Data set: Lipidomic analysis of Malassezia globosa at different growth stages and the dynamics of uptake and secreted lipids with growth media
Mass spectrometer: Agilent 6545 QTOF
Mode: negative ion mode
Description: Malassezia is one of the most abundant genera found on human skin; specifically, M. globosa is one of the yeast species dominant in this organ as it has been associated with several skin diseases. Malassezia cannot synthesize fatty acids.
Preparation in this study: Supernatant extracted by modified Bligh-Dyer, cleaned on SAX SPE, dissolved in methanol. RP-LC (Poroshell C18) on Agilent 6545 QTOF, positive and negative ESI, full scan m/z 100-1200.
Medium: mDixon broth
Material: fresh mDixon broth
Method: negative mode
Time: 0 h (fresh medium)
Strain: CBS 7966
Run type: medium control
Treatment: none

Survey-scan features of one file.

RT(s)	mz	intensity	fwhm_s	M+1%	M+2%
231	373.261	2.1e3	4	35	-
231	220.028	1.2e3	7	-	-
232	219.029	1.1e3	8	-	-
233	113.003	1.2e3	2	-	-
233	255.233	1.1e3	3	-	-
234	177.017	1.1e3	9	-	-
235	221.024	1.2e3	8	-	-
238	417.288	2.1e3	3	22	-
238	157.871	1.2e3	3	-	-
239	161.004	1.1e3	3	-	-
239	174.025	1.2e3	3	-	-
240	248.024	1.3e3	8	-	-
241	343.267	1.4e3	4	-	-
242	461.314	1.6e3	3	40	-
242	171.831	1.4e3	14	-	-
242	107.025	1.4e3	4	-	-
244	247.025	1.0e3	6	-	-
244	174.828	1.9e3	1	-	-
244	297.244	1.2e3	6	-	-
245	109.041	1.5e3	8	-	-
245	175.004	1.4e3	1	-	-
245	385.240	2.2e3	4	-	-
245	505.341	1.5e3	3	-	-
245	297.225	1.4e3	4	-	-
246	225.187	2.4e3	3	-	-
246	343.231	1.6e3	4	-	-
246	387.238	1.6e3	4	-	-
246	386.242	1.6e3	3	-	-
247	795.543	1.3e3	4	-	-
247	549.366	1.1e3	4	-	-
247	116.025	1.7e3	2	-	-
247	384.244	1.6e3	5	-	-
248	167.836	2.2e3	3	-	-
249	113.003	1.1e3	8	-	-
249	249.021	1.4e3	3	-	-
251	225.795	1.1e3	2	-	-
253	315.255	2.9e3	4	22	-
254	299.260	1.5e3	5	-	-
254	121.041	1.1e3	3	-	-
254	452.282	1.7e3	4	-	-
